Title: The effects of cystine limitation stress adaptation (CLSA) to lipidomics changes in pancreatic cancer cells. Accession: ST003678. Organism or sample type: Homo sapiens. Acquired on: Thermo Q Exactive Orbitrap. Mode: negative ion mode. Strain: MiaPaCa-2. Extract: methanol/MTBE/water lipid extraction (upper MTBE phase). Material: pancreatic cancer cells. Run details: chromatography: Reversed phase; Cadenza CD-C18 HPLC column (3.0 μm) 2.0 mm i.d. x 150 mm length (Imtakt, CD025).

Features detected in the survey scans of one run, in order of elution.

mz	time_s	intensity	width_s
212.9798	1034	5.3e4	27
206.9732	1037	1.9e5	12
469.0297	1037	1.2e5	26
250.1450	1037	1.2e5	9
211.0981	1037	1.1e5	39
311.9748	1037	9.8e4	34
455.0140	1037	9.8e4	12
721.5540	1039	4.7e5	12
273.0167	1039	2.1e5	27
808.5504	1042	1.5e5	15
186.0858	1045	1.4e5	19
141.0567	1045	1.2e5	24
144.9246	1048	2.5e5	20
173.0101	1050	4.9e5	12
227.1296	1050	1.1e5	33
226.9955	1054	1.3e5	37
892.6059	1059	5.2e5	10
706.4705	1059	5.1e5	9
249.9782	1059	3.9e5	19
305.0232	1059	9.3e4	39
806.5385	1059	8.9e4	10
188.1018	1059	7.7e4	34
795.5234	1061	3.1e5	11
747.5685	1061	2.2e5	14
143.0359	1061	2.1e5	15
333.1560	1061	2.1e5	15
285.1345	1061	8.9e4	34
311.9750	1061	7.5e4	27
944.5706	1064	5.3e5	13
331.1401	1064	2.9e5	12
291.0075	1064	2.7e5	16
359.1717	1064	2.2e5	16
474.8795	1064	2.1e5	36
145.0879	1064	1.8e5	23
343.1401	1064	1.5e5	20
149.0253	1064	6.9e4	26
928.6123	1066	3.1e5	16
463.2189	1066	2.5e5	32
347.1353	1066	2.1e5	30
289.0932	1066	2.0e5	23
363.1665	1066	1.7e5	35
759.5723	1066	1.7e5	14
401.1823	1066	7.9e4	34
481.4267	1068	4.5e5	31
445.2086	1068	1.7e5	19
337.0296	1068	1.6e5	29
180.9901	1068	8.3e4	34
748.5202	1068	6.9e4	16
243.1967	1068	6.9e4	27
269.1757	1068	6.2e4	21
411.3486	1071	4.0e5	10
796.5558	1071	2.0e5	9
834.5681	1071	1.2e5	29
263.1137	1071	1.1e5	31
329.1246	1071	1.0e5	21
190.0154	1071	1.0e5	27
206.9732	1071	8.5e4	21
285.2073	1071	6.7e4	18
472.8828	1071	6.3e4	16
150.0569	1071	4.9e4	24
365.3429	1072	5.3e5	10
212.9997	1072	2.3e5	29
791.5545	1072	9.8e4	11
186.0858	1072	7.8e4	17
144.0675	1072	6.1e4	14
724.4959	1075	5.5e5	7
740.5182	1075	3.9e5	10
174.9568	1075	3.2e5	26
275.1137	1075	2.6e5	25
161.0464	1075	2.4e5	23
213.0775	1075	2.1e5	20
323.0139	1075	1.9e5	21
217.0721	1075	1.8e5	20
476.8768	1075	1.8e5	39
347.1712	1075	1.6e5	21
391.1979	1075	1.4e5	34
243.1604	1075	1.4e5	24
215.0567	1075	1.2e5	34
674.4811	1077	5.7e5	14
215.0929	1077	5.6e5	48
822.5701	1077	3.4e5	9
245.1032	1077	3.1e5	27
247.0825	1077	3.0e5	38
303.1089	1077	2.9e5	18
734.5379	1077	2.8e5	14
162.9833	1077	2.4e5	12
241.1086	1077	2.3e5	39
294.9825	1077	2.2e5	101
243.1240	1077	1.9e5	22
229.0720	1077	1.8e5	24
407.1927	1077	1.8e5	22
183.0670	1077	1.7e5	38
417.1772	1077	1.6e5	34
175.0619	1077	1.6e5	32
482.4301	1077	1.6e5	24
239.1292	1077	1.6e5	27
317.1609	1077	1.5e5	20
163.0522	1077	1.5e5	15
359.1352	1077	1.5e5	27
199.0619	1077	1.5e5	21
308.9983	1077	1.4e5	26
479.2140	1077	1.4e5	27
155.0724	1077	1.3e5	40
537.2556	1077	1.2e5	16
230.9864	1077	1.2e5	26
369.0360	1077	1.2e5	23
760.5542	1081	4.5e5	12
820.5181	1081	4.1e5	12
871.5402	1081	3.8e5	17
257.1033	1081	3.0e5	40
405.1773	1081	1.9e5	18
301.1294	1081	1.8e5	25
144.0464	1081	1.8e5	23
333.1196	1081	1.7e5	20
403.1611	1081	1.7e5	24
243.0876	1081	1.5e5	18
239.0929	1081	1.3e5	34
276.9918	1081	1.3e5	39
253.1447	1081	1.1e5	35
377.1458	1081	1.1e5	12
159.1036	1081	1.1e5	12
241.1450	1081	1.0e5	34
387.0264	1081	9.6e4	37
287.1138	1084	2.6e5	20
261.0979	1084	2.0e5	20
176.9988	1084	1.9e5	20
355.0202	1084	1.9e5	20
403.1978	1084	1.8e5	18
257.9393	1084	1.6e5	15
373.1872	1084	1.6e5	40
297.2437	1084	1.5e5	31
329.1610	1084	1.5e5	12
373.0110	1084	1.4e5	20
189.0776	1084	1.4e5	34
217.1085	1084	1.2e5	37
668.4678	1084	6.8e4	15
271.1189	1087	2.4e5	20
431.1925	1087	1.5e5	16
315.1090	1087	1.5e5	37
185.0463	1087	7.2e4	34
721.4846	1091	4.6e5	9
920.5689	1095	5.0e5	8
695.4697	1097	4.8e5	10
215.1294	1128	1.6e5	32
841.5863	1130	3.7e5	8
391.1616	1132	1.9e5	14
257.1036	1132	1.8e5	17
419.1931	1132	1.5e5	16
201.0777	1134	4.0e5	29
231.0880	1137	1.5e5	12
289.1296	1140	4.8e5	27
259.1189	1140	3.7e5	14
201.1140	1140	1.6e5	11
808.5164	1145	4.9e5	8
291.0075	1147	2.0e5	12
171.1036	1150	1.8e5	14
707.5060	1159	5.0e5	12
157.0880	1162	2.1e5	35
830.5559	1169	3.9e5	26
920.6377	1169	3.3e5	9
157.0515	1171	4.7e5	23
824.5854	1171	2.2e5	14
303.1087	1171	2.1e5	22
187.0620	1171	1.5e5	16
271.2279	1171	1.4e5	15
850.5640	1172	2.0e5	23
261.0980	1172	1.4e5	14
411.3850	1174	5.5e5	12
817.5242	1174	4.2e5	12
900.5746	1174	2.2e5	18
143.0361	1174	2.0e5	20
479.2140	1174	1.7e5	22
289.1295	1176	4.6e5	18
391.1616	1176	3.2e5	10
257.1034	1176	3.1e5	12
174.9570	1176	2.0e5	25
217.0721	1176	1.2e5	20
273.0982	1179	4.2e5	27
913.5867	1179	2.9e5	10
780.5513	1179	2.9e5	14
419.1930	1179	2.5e5	27
345.1560	1179	2.4e5	18
244.9858	1179	2.3e5	25
247.0826	1179	2.2e5	19
171.1036	1179	2.2e5	30
850.6033	1181	5.0e5	11
171.0671	1181	4.5e5	16
143.0723	1181	4.4e5	21
899.5716	1181	4.3e5	16
259.1188	1181	4.0e5	16
234.1586	1181	2.6e5	39
273.1346	1181	2.4e5	32
305.1246	1181	2.3e5	22
231.0879	1181	2.2e5	23
245.1034	1181	2.2e5	13
213.0000	1181	1.6e5	13
373.0110	1181	1.1e5	11
317.1247	1184	5.4e5	65
215.0929	1184	4.9e5	30
849.5562	1184	3.8e5	13
213.0776	1184	2.3e5	16
852.6196	1187	2.6e5	18
864.6183	1190	4.3e5	8
199.0983	1195	5.1e5	25
201.1140	1199	2.3e5	34
201.3994	1208	5.4e5	8
740.5264	1209	2.7e5	13
194.6446	1213	2.2e5	9
693.4755	1215	3.7e5	20
699.5004	1222	3.6e5	17
741.8922	1230	5.4e5	15
743.1785	1230	3.0e5	13
169.0879	1234	1.3e5	25
389.1825	1242	2.2e5	9
249.9785	1242	2.0e5	15
344.9797	1242	1.9e5	22
674.4901	1242	1.8e5	23
235.9267	1244	4.6e5	15
143.0724	1244	3.3e5	23
207.1399	1244	2.5e5	11
231.0879	1247	2.6e5	34
215.0571	1247	1.9e5	9
341.0046	1247	1.0e5	11
159.1036	1247	1.0e5	14
203.0934	1247	9.1e4	31
158.9765	1250	4.5e5	11
273.0982	1250	4.2e5	14
712.5326	1250	3.3e5	11
143.0360	1250	3.2e5	12
194.9894	1250	2.7e5	21
158.9796	1250	2.6e5	14
915.6004	1250	2.5e5	11
297.2441	1250	2.4e5	11
257.9395	1250	2.1e5	14
451.4527	1250	2.0e5	11
361.1508	1250	1.8e5	45
227.0932	1250	9.9e4	11
931.5574	1253	5.0e5	12
171.0672	1253	4.5e5	28
886.5851	1253	3.4e5	12
269.2126	1253	2.4e5	15
145.0881	1253	9.4e4	14
373.1876	1259	7.2e4	20
828.6172	1261	3.6e5	8
751.9104	1261	3.1e5	8
239.1295	1261	1.4e5	23
840.5815	1262	4.0e5	18
233.1034	1262	7.8e4	20
806.5760	1264	4.8e5	7
753.2360	1264	2.4e5	10
789.2682	1264	1.7e5	8
297.2442	1264	1.1e5	12
250.1453	1264	9.0e4	34
704.5275	1266	3.0e5	10
373.0111	1266	8.7e4	31
790.5251	1268	4.4e5	13
801.5765	1268	3.0e5	10
841.5881	1268	1.5e5	12
792.3224	1268	9.7e4	10
626.5402	1270	3.8e5	8
161.0466	1270	2.1e5	8
146.0550	1270	1.5e5	43
807.5874	1271	3.0e5	16
474.8800	1271	1.7e5	14
190.9292	1271	1.1e5	23
157.0880	1274	2.2e5	12
738.5484	1275	4.8e5	15
836.5486	1275	2.5e5	12
794.5380	1275	2.0e5	12
329.1610	1275	8.6e4	19
704.5652	1278	3.5e5	9
866.5969	1278	2.8e5	13
344.9797	1278	2.1e5	16
299.1504	1278	1.2e5	23
387.0264	1278	8.1e4	20
373.1875	1278	7.4e4	32
230.9867	1278	5.2e4	18
789.6171	1280	3.4e5	12
241.1086	1280	2.4e5	28
402.0072	1280	2.1e5	11
155.0723	1280	2.0e5	28
788.5839	1280	1.4e5	11
472.8827	1280	7.9e4	16
716.5281	1282	4.3e5	12
802.6025	1282	2.9e5	14
291.0074	1282	1.9e5	46
311.9750	1282	1.5e5	10
271.2278	1282	1.0e5	36
159.1035	1282	7.1e4	18
782.5745	1285	5.2e5	23
908.6437	1285	4.0e5	12
180.9741	1285	2.4e5	12
846.6080	1285	1.8e5	10
659.5050	1285	1.5e5	20
824.5853	1288	4.5e5	13
796.5518	1288	2.9e5	11
633.4896	1288	2.2e5	26
169.0878	1288	2.0e5	18
197.0824	1288	1.6e5	17
359.1715	1288	1.5e5	34
818.6251	1290	4.6e5	12
776.5881	1290	3.9e5	12
375.1666	1290	2.0e5	43
257.1398	1290	8.1e4	23
417.1770	1290	6.5e4	22
866.6346	1293	2.7e5	13
662.5750	1293	2.2e5	11
188.1017	1293	7.9e4	56
877.5877	1296	5.6e5	16
764.5626	1296	5.5e5	10
926.6159	1296	5.4e5	13
373.0110	1296	1.6e5	42
287.1502	1296	7.1e4	39
158.9794	1299	3.2e5	39
863.5676	1299	2.5e5	7
276.9921	1299	1.8e5	15
673.4859	1299	1.6e5	40
253.1447	1299	8.3e4	23
894.6647	1300	3.2e5	15
701.9501	1300	2.2e5	13
703.1327	1300	1.1e5	13
840.5823	1303	5.7e5	15
301.1294	1303	2.1e5	29
276.0348	1303	1.7e5	21
802.6020	1306	3.4e5	18
849.6029	1306	2.7e5	15
243.0876	1306	1.6e5	26
846.6048	1309	4.5e5	15
636.5594	1309	2.7e5	11
208.1565	1309	1.7e5	13
169.0514	1309	1.7e5	48
890.6338	1311	2.2e5	10
165.0202	1311	1.7e5	20
387.0266	1311	9.0e4	27
311.9748	1311	7.7e4	14
494.9697	1311	6.7e4	24
154.9752	1311	5.9e4	24
186.1143	1311	5.4e4	27
1150.7528	1314	1.6e5	9
259.0823	1314	1.3e5	27
776.5849	1316	2.6e5	13
823.5803	1316	2.6e5	10
867.6388	1316	2.5e5	21
229.1084	1316	1.4e5	27
190.9292	1316	1.3e5	15
144.0676	1316	1.2e5	62
792.5966	1319	2.4e5	13
628.5557	1319	2.2e5	13
793.6004	1319	2.0e5	9
297.2439	1319	1.4e5	16
185.1191	1319	1.4e5	24
789.5539	1319	6.5e4	14
455.0145	1319	5.9e4	24
203.0346	1319	5.5e4	19
740.5630	1321	4.3e5	13
701.5158	1321	4.1e5	24
688.5930	1321	3.4e5	11
207.1396	1321	2.2e5	49
795.6363	1321	1.2e5	16
373.1873	1321	1.2e5	14
253.1450	1321	1.1e5	16
487.0199	1321	6.8e4	21
178.9786	1321	6.4e4	14
149.0253	1321	6.0e4	14
318.1281	1321	5.5e4	11
297.9596	1321	5.0e4	13
299.1140	1323	1.9e5	19
394.9764	1323	1.4e5	11
405.1773	1323	1.1e5	24
213.1503	1323	1.0e5	17
255.0263	1323	9.4e4	16
245.0669	1323	9.3e4	16
283.1915	1323	5.4e4	24
158.0832	1323	5.2e4	11
289.1295	1327	4.4e5	70
245.1033	1327	2.5e5	17
317.1611	1327	1.6e5	14
161.0465	1327	1.6e5	77
403.1980	1327	1.6e5	16
344.9796	1327	1.2e5	27
433.2086	1327	9.5e4	24
263.1137	1327	9.1e4	53
285.1347	1327	8.1e4	17
391.0016	1327	7.9e4	17
910.6599	1330	4.7e5	20
675.5019	1330	2.4e5	18
885.6477	1330	2.2e5	13
917.6171	1330	1.8e5	12
162.9834	1330	1.2e5	15
194.0829	1330	7.2e4	22
892.6488	1333	4.5e5	12
742.5784	1333	4.4e5	17
880.5359	1333	2.1e5	21
918.6250	1333	1.9e5	17
744.6475	1336	4.8e5	14
807.5562	1336	3.5e5	14
385.1509	1336	8.1e4	80
186.1430	1339	3.3e5	9
828.5192	1339	1.2e5	14
515.0163	1339	7.0e4	24
